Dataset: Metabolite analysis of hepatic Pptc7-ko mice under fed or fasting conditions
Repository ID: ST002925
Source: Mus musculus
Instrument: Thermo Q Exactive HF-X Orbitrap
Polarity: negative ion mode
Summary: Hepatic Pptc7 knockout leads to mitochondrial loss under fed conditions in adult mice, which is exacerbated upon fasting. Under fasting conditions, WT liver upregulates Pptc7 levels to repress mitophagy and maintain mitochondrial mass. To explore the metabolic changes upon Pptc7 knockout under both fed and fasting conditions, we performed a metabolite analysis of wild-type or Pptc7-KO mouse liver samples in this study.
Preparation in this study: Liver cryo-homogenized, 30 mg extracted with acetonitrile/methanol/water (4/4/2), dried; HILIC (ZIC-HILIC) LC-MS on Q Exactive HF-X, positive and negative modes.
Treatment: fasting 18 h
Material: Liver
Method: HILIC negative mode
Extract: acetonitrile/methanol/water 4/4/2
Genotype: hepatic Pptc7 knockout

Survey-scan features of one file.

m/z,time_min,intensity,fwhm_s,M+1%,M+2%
638.9924,11.20,1.2e6,2,-,-
499.0604,11.20,1.1e6,3,-,-
598.0006,11.20,1.0e6,3,-,-
307.9882,11.20,8.6e5,3,-,-
327.9982,11.20,7.3e5,3,-,-
254.9908,11.20,7.2e5,4,-,-
590.0122,11.20,7.0e5,3,-,-
338.9718,11.20,7.0e5,3,-,-
359.9893,11.20,6.7e5,2,-,-
616.9819,11.20,6.0e5,3,-,-
290.9942,11.20,5.9e5,6,-,-
340.4980,11.20,5.9e5,3,-,-
360.9216,11.20,5.6e5,2,-,-
260.0774,11.20,5.6e5,5,-,-
353.0386,11.20,5.6e5,4,-,-
175.9361,11.20,5.2e5,3,-,-
85.0284,11.21,1.2e6,4,-,-
379.9852,11.21,1.1e6,3,-,-
578.1268,11.21,1.0e6,3,-,-
99.0077,11.21,9.9e5,4,-,-
309.9880,11.21,7.0e5,3,-,-
210.9912,11.21,6.4e5,6,-,-
91.0291,11.22,1.2e6,16,-,-
228.0508,11.22,9.7e5,3,-,-
309.8556,11.22,6.1e5,7,-,-
209.0084,11.22,5.2e5,4,-,-
236.9875,11.23,3.9e6,8,-,-
135.0289,11.23,3.4e6,8,-,-
165.0396,11.23,3.1e6,11,-,-
246.0616,11.23,3.0e6,3,-,-
209.0297,11.23,2.6e6,11,-,-
276.9784,11.23,2.5e6,3,-,-
199.0007,11.23,2.5e6,3,-,-
581.9767,11.23,2.4e6,3,23,11
485.9888,11.23,1.5e6,4,-,-
740.1325,11.23,1.4e6,3,-,-
201.0248,11.23,1.4e6,27,-,-
235.9912,11.23,1.3e6,8,-,-
293.8908,11.23,1.0e6,7,-,-
312.8555,11.23,1.0e6,6,-,-
308.0808,11.23,9.8e5,4,-,-
235.0455,11.23,9.1e5,5,-,-
116.9819,11.23,7.2e5,12,-,-
302.9942,11.23,7.0e5,3,-,-
294.8878,11.23,6.3e5,8,-,-
337.0550,11.23,6.1e5,3,-,-
306.8565,11.23,6.0e5,5,-,-
276.0721,11.23,5.7e5,4,-,-
314.8575,11.23,5.4e5,2,-,-
313.0039,11.23,5.4e5,11,-,-
288.9495,11.23,5.4e5,11,-,-
425.4517,11.23,5.4e5,4,-,-
467.9772,11.23,5.3e5,3,-,-
147.0290,11.24,3.8e6,7,-,-
272.8830,11.24,3.5e6,4,-,-
370.8684,11.24,2.1e6,3,24,20
87.0077,11.24,1.7e6,15,-,-
587.1274,11.24,1.5e6,3,21,-
187.1081,11.24,1.3e6,4,-,-
71.0127,11.24,1.2e6,11,-,-
132.9138,11.24,1.1e6,5,-,-
314.9652,11.24,1.1e6,4,-,-
452.0868,11.24,9.6e5,5,29,-
213.0164,11.24,7.7e5,7,-,-
473.1522,11.24,6.9e5,3,-,-
364.0818,11.24,5.9e5,3,-,-
233.0775,11.24,5.5e5,3,-,-
426.5846,11.24,5.2e5,2,-,-
235.9532,11.25,2.2e6,3,-,-
208.9340,11.25,1.8e6,3,-,-
236.0231,11.25,1.5e6,3,-,-
232.0458,11.25,6.2e5,4,-,-
264.0545,11.25,6.2e5,4,-,-
210.9310,11.25,6.0e5,3,-,-
326.0210,11.26,2.1e6,4,34,-
116.0707,11.26,1.5e6,12,-,-
355.5026,11.26,1.1e6,3,24,-
336.5105,11.26,8.4e5,3,-,-
223.0930,11.26,7.4e5,4,-,-
260.0883,11.26,6.5e5,7,-,-
412.5021,11.26,6.5e5,3,-,-
609.1095,11.26,5.2e5,3,-,-
102.0550,11.27,2.6e6,7,-,-
652.0464,11.27,2.1e6,3,18,-
407.0061,11.27,1.8e6,3,18,-
502.9943,11.27,1.3e6,3,-,-
364.5079,11.27,1.2e6,3,-,-
369.0214,11.27,8.9e5,3,-,-
158.9381,11.27,8.3e5,23,-,-
508.1448,11.27,7.5e5,3,-,-
442.4852,11.27,5.6e5,5,-,-
519.0532,11.29,2.1e6,3,-,-
332.1114,11.29,1.4e6,4,-,-
495.0421,11.29,9.4e5,4,-,-
234.0015,11.29,5.9e5,4,-,-
246.9677,11.30,4.4e6,4,-,-
253.0092,11.30,3.2e6,3,-,-
462.9536,11.30,2.1e6,3,-,-
271.9313,11.30,1.8e6,5,20,-
420.9969,11.30,1.7e6,3,-,-
480.9640,11.30,1.7e6,3,-,-
213.9608,11.30,1.7e6,5,-,-
305.0276,11.30,1.7e6,4,-,-
341.0040,11.30,1.5e6,3,-,-
334.9464,11.30,1.4e6,4,-,-
400.9710,11.30,1.3e6,3,-,-
274.9802,11.30,1.3e6,3,-,-
365.0012,11.30,1.2e6,3,-,-
268.9738,11.30,1.2e6,4,-,-
540.9304,11.30,1.0e6,2,-,-
268.9370,11.30,9.2e5,5,-,-
610.1130,11.30,8.8e5,6,-,-
196.8943,11.30,7.5e5,5,-,-
324.9451,11.30,7.2e5,5,-,-
352.9572,11.30,6.9e5,4,-,-
363.0335,11.30,6.9e5,4,-,-
430.9344,11.30,6.7e5,4,-,-
170.4581,11.30,6.4e5,2,-,-
555.0087,11.30,6.0e5,3,-,-
171.5555,11.30,5.9e5,3,-,-
408.9214,11.30,5.5e5,2,-,-
96.9686,11.31,3.7e6,6,-,-
261.0014,11.31,1.6e6,5,-,-
152.9949,11.31,1.3e6,5,-,-
290.9398,11.31,1.3e6,5,-,-
744.0839,11.32,3.5e6,3,26,-
327.9602,11.32,3.3e6,6,-,-
328.9566,11.32,2.4e6,6,-,-
410.5266,11.32,2.1e6,3,32,-
401.5211,11.32,1.9e6,3,39,-
174.9461,11.32,9.0e5,6,-,-
248.7291,11.32,8.1e5,5,-,-
195.9051,11.32,4.9e6,14,-,-
404.9381,11.32,4.4e6,5,17,12
422.9487,11.32,4.1e6,5,19,11
378.0261,11.32,3.0e6,4,19,-
406.0014,11.32,3.0e6,3,-,-
88.0393,11.32,2.3e6,7,-,-
382.5291,11.32,2.2e6,3,33,-
111.0077,11.32,1.7e6,9,-,-
401.0249,11.32,1.7e6,3,-,-
192.9107,11.32,1.6e6,14,-,-
500.9262,11.32,1.6e6,5,23,-
694.2212,11.32,1.6e6,2,-,-
386.9275,11.32,1.5e6,6,15,-
488.5043,11.32,1.5e6,3,42,-
196.9027,11.32,1.3e6,14,-,-
147.0483,11.32,1.3e6,6,-,-
386.0620,11.32,1.2e6,3,-,-
458.5207,11.32,1.2e6,2,37,-
449.5153,11.32,1.2e6,3,-,-
766.0657,11.32,1.0e6,3,23,-
132.9138,11.32,9.4e5,5,-,-
460.9920,11.32,9.1e5,3,-,-
337.8978,11.32,8.4e5,16,-,-
421.5178,11.32,7.7e5,2,-,-
482.9155,11.32,7.2e5,3,-,-
440.5095,11.32,6.7e5,2,-,-
456.0036,11.32,6.1e5,5,-,-
497.5092,11.32,5.7e5,2,-,-
137.9856,11.32,5.7e5,14,-,-
301.0520,11.32,5.6e5,4,-,-
479.4986,11.32,5.3e5,2,-,-
273.0379,11.33,3.9e6,3,7,-
272.8830,11.33,3.2e6,9,-,-
501.1311,11.33,2.9e6,3,19,-
464.0975,11.33,1.2e6,3,25,-
351.0151,11.33,1.2e6,3,-,-
288.9785,11.33,9.3e5,3,-,-
561.0973,11.33,7.3e5,3,-,-
117.9276,11.33,6.8e5,6,-,-
346.6068,11.33,6.7e5,2,-,-
262.9530,11.33,5.5e5,3,-,-
328.9371,11.33,5.2e5,3,-,-
384.9662,11.34,4.0e6,3,14,-
211.0007,11.34,2.2e6,3,-,-
480.9538,11.34,7.4e5,3,-,-
217.0824,11.34,6.2e5,3,-,-
138.9792,11.34,5.7e5,3,-,-
604.0698,11.35,4.7e6,4,19,6
388.0136,11.35,1.9e6,4,-,-
462.9440,11.35,9.1e5,3,-,-
130.9563,11.35,8.6e5,16,-,-
402.9768,11.35,8.3e5,2,-,-
76.9689,11.35,6.5e5,21,-,-
311.0148,11.35,5.5e5,4,-,-
140.0108,11.35,5.2e5,4,-,-
465.9908,11.36,2.0e6,4,18,7
296.0513,11.36,6.2e5,4,-,-
543.9678,11.36,5.6e5,3,-,-
123.9010,11.37,7.6e5,35,-,-
114.9352,11.38,6.8e5,26,-,-
304.0606,11.39,1.1e6,5,-,-
653.1556,11.39,5.6e5,4,-,-
237.9499,11.40,1.6e6,13,-,-
326.0738,11.40,8.5e5,4,24,-
334.8964,11.40,5.9e5,14,-,-
140.9852,11.40,5.6e5,4,-,-
395.0873,11.40,5.5e5,5,-,-
662.1571,11.41,1.6e6,4,30,11
254.0151,11.41,6.6e5,12,-,-
189.0761,11.41,5.6e5,5,-,-
330.5748,11.42,1.3e6,4,20,-
91.0291,11.42,1.1e6,16,-,-
332.1713,11.42,8.6e5,4,17,-
101.0598,11.42,8.3e5,6,-,-
462.1102,11.42,6.6e5,5,27,-
220.0644,11.43,4.6e6,4,10,4
231.0271,11.44,5.3e5,7,-,-
505.9881,11.47,1.8e6,4,13,-
247.0568,11.47,1.7e6,5,9,-
229.0461,11.47,5.2e5,5,-,-
467.0346,11.49,1.6e6,3,13,-
243.0272,11.49,7.6e5,3,-,-
95.9791,11.49,7.3e5,18,-,-
210.9310,11.50,3.4e6,14,-,-
209.9336,11.50,9.2e5,14,-,-
259.0222,11.51,1.7e6,5,8,-
252.9873,11.51,1.1e6,3,-,-
325.6015,11.52,9.3e5,4,36,-
412.8244,11.52,8.9e5,7,35,20
652.2109,11.52,7.7e5,4,30,-
263.4763,11.52,7.6e5,4,-,-
203.0667,11.52,6.2e5,7,-,-
527.9627,11.52,5.4e5,2,-,-
174.9537,11.53,3.9e6,15,-,-
156.9975,11.53,3.3e6,99,3,-
286.9117,11.53,3.2e6,13,-,-
314.9300,11.53,3.1e6,11,-,-
234.9211,11.53,2.9e6,17,-,-
430.8351,11.53,2.8e6,6,29,24
311.9013,11.53,2.5e6,14,-,-
293.8908,11.53,1.9e6,14,-,-
315.9268,11.53,1.8e6,11,-,-
312.8984,11.53,1.6e6,13,-,-
288.9087,11.53,1.5e6,13,-,-
469.8852,11.53,1.4e6,5,32,18
508.8124,11.53,1.4e6,6,35,39
294.8878,11.53,1.2e6,14,-,-
233.9776,11.53,9.2e5,16,-,-
174.9608,11.53,8.5e5,14,-,-
254.9607,11.53,8.5e5,12,-,-
373.8973,11.53,8.4e5,10,-,-
295.9200,11.53,8.0e5,11,-,-
550.7689,11.53,7.9e5,6,39,34
234.9754,11.53,7.8e5,18,-,-
364.8888,11.53,7.8e5,6,16,47
474.8419,11.53,7.2e5,15,45,-
448.8459,11.53,6.5e5,7,36,22
307.1145,11.53,6.1e5,4,-,-
352.8572,11.53,5.7e5,13,30,22
143.9905,11.53,5.6e5,13,-,-
156.9432,11.53,5.2e5,19,-,-
236.9527,11.54,2.1e6,13,-,-
103.0390,11.54,1.8e6,24,-,-
140.9853,11.54,6.7e5,14,-,-
155.1244,11.54,6.5e5,7,-,-
156.0004,11.55,4.4e6,105,-,-
275.0883,11.55,1.5e6,3,-,-
157.0050,11.55,1.2e6,57,-,-
396.8647,11.55,9.3e5,15,-,-
256.9185,11.55,8.1e5,28,-,-
292.9456,11.56,4.3e6,15,-,-
233.9238,11.56,4.2e6,17,-,-
261.0725,11.56,3.9e6,2,-,-
115.0026,11.56,3.7e6,4,-,-
134.0166,11.56,3.3e6,3,-,-
290.0992,11.56,3.1e6,3,10,-
336.8984,11.56,3.1e6,17,-,-
318.5114,11.56,1.7e6,4,-,-
477.9990,11.56,1.3e6,3,-,-
585.0643,11.56,1.1e6,3,-,-
557.0658,11.56,9.3e5,3,50,-
326.9606,11.56,9.2e5,2,-,-
595.9827,11.56,8.7e5,3,-,-
335.9022,11.56,7.8e5,17,-,-
444.9874,11.56,7.7e5,2,-,-
273.8829,11.56,7.6e5,3,-,-
274.8799,11.56,7.4e5,16,-,-
554.0594,11.56,6.8e5,4,-,-
135.0173,11.56,6.7e5,3,-,-
365.9825,11.56,6.4e5,3,-,-
424.0332,11.56,6.0e5,3,-,-
350.8602,11.56,5.9e5,16,-,-
334.1253,11.56,5.4e5,3,-,-
348.1660,11.56,5.3e5,3,-,-
400.0214,11.57,4.7e6,2,11,-
518.0051,11.57,4.1e6,2,21,-
367.0098,11.57,3.7e6,3,-,-
195.9051,11.57,3.3e6,3,-,-
547.0567,11.57,2.9e6,3,44,-
288.0057,11.57,2.8e6,2,-,-
248.9834,11.57,2.3e6,2,-,-
322.9294,11.57,2.1e6,2,-,-
565.0682,11.57,2.0e6,3,49,-
422.0172,11.57,1.8e6,3,16,-
173.0083,11.57,1.8e6,3,-,-
111.0077,11.57,1.7e6,12,-,-
378.0260,11.57,1.7e6,2,-,-
505.9884,11.57,1.6e6,9,13,-
205.0348,11.57,1.4e6,5,-,-
556.0625,11.57,1.3e6,2,-,-
147.0290,11.57,1.3e6,5,-,-
574.0726,11.57,1.3e6,3,52,-
192.9106,11.57,1.2e6,3,-,-
461.9746,11.57,1.2e6,3,-,-
196.9026,11.57,1.0e6,3,-,-
293.9450,11.57,7.0e5,17,-,-
442.0591,11.57,6.9e5,2,-,-
401.0058,11.57,6.9e5,2,-,-
652.2108,11.57,6.9e5,2,-,-
232.0100,11.57,6.8e5,4,-,-
212.9621,11.57,6.7e5,2,-,-
76.9689,11.57,6.6e5,9,-,-
700.2330,11.57,6.6e5,2,-,-
198.9576,11.57,6.5e5,2,-,-
205.0711,11.57,6.0e5,4,-,-
604.0571,11.57,5.7e5,3,-,-
132.9139,11.57,5.7e5,4,-,-
440.5554,11.57,5.7e5,2,-,-
336.9994,11.57,5.7e5,2,-,-
261.0378,11.57,5.6e5,3,-,-
384.0324,11.58,3.6e6,3,13,-
232.9520,11.58,3.0e6,2,-,-
226.9414,11.58,2.3e6,2,-,-
156.9354,11.58,2.1e6,4,-,-
165.0396,11.58,1.9e6,13,-,-
135.0289,11.58,1.6e6,13,-,-
209.0297,11.58,1.5e6,13,-,-
88.0393,11.58,1.4e6,32,-,-
361.6048,11.58,1.1e6,3,-,-
358.0001,11.58,1.0e6,2,-,-
148.9635,11.58,8.5e5,2,-,-
356.3868,11.58,6.7e5,5,45,-
362.4901,11.58,5.4e5,3,-,-
539.9540,11.58,5.4e5,2,-,-
382.3794,11.58,5.2e5,3,-,-
685.1022,11.58,5.2e5,3,-,-
579.9612,11.59,2.0e6,3,23,-
725.1086,11.59,9.7e5,3,-,-
428.1311,11.60,1.3e6,3,43,-
420.0213,11.60,1.2e6,3,-,-
324.9180,11.60,5.6e5,2,-,-
460.0277,11.61,4.7e6,3,11,-
519.9937,11.61,2.5e6,4,16,-
482.0095,11.61,1.8e6,3,-,-
184.9849,11.61,1.3e6,13,-,-
243.0983,11.61,7.9e5,6,-,-
357.7569,11.61,7.4e5,9,-,-
370.9782,11.61,7.0e5,3,-,-
297.1064,11.61,6.3e5,5,-,-
292.9232,11.62,3.2e6,4,-,-
314.9043,11.62,2.0e6,5,-,-
257.1139,11.62,1.3e6,5,-,-
373.1014,11.62,1.1e6,3,-,-
159.9644,11.62,9.8e5,11,-,-
158.9245,11.62,9.7e5,5,-,-
336.8867,11.62,6.4e5,6,-,-
80.9622,11.62,6.2e5,8,-,-
336.0158,11.63,1.2e6,4,-,-
198.9172,11.63,1.2e6,6,-,-
412.8824,11.63,5.8e5,4,-,-
334.8795,11.64,2.8e6,6,-,-
394.8450,11.64,2.3e6,6,12,-
174.7965,11.64,1.5e6,12,-,-
361.7571,11.64,1.2e6,8,-,-
514.7786,11.64,1.1e6,6,-,-
197.8944,11.64,1.0e6,9,17,-
359.7562,11.64,8.3e5,9,-,-
360.7571,11.64,8.0e5,7,-,-
276.8950,11.64,7.2e5,10,-,-
358.7580,11.64,7.1e5,8,-,-
436.8024,11.64,6.8e5,5,-,-
363.7575,11.64,5.5e5,9,-,-
679.1937,11.64,5.2e5,5,-,-
128.0343,11.65,3.9e6,18,-,-
255.9124,11.65,1.3e6,9,-,-
454.8119,11.65,1.0e6,6,-,-
303.1307,11.65,9.0e5,4,-,-
355.7588,11.65,5.9e5,8,-,-
194.9000,11.65,5.5e5,5,-,-
452.0489,11.66,9.2e5,4,-,-
236.9023,11.67,4.7e6,9,-,-
176.9500,11.67,2.4e6,12,-,-
315.8790,11.67,2.3e6,8,-,-
319.0909,11.67,1.7e6,4,-,-
316.8756,11.67,1.7e6,8,-,-
272.9237,11.67,1.3e6,9,-,-
470.8337,11.67,1.3e6,9,21,-
96.9867,11.67,1.3e6,9,-,-
579.0270,11.67,9.9e5,6,-,-
256.9097,11.67,8.8e5,8,-,-
590.7678,11.67,6.7e5,7,-,-
356.8350,11.67,6.1e5,8,-,-
436.0753,11.67,5.5e5,4,-,-
345.0571,11.67,5.5e5,4,-,-
432.0493,11.68,4.6e6,4,11,-
296.8691,11.68,3.4e6,8,-,-
452.8235,11.68,2.2e6,7,-,-
352.8492,11.68,2.0e6,7,-,-
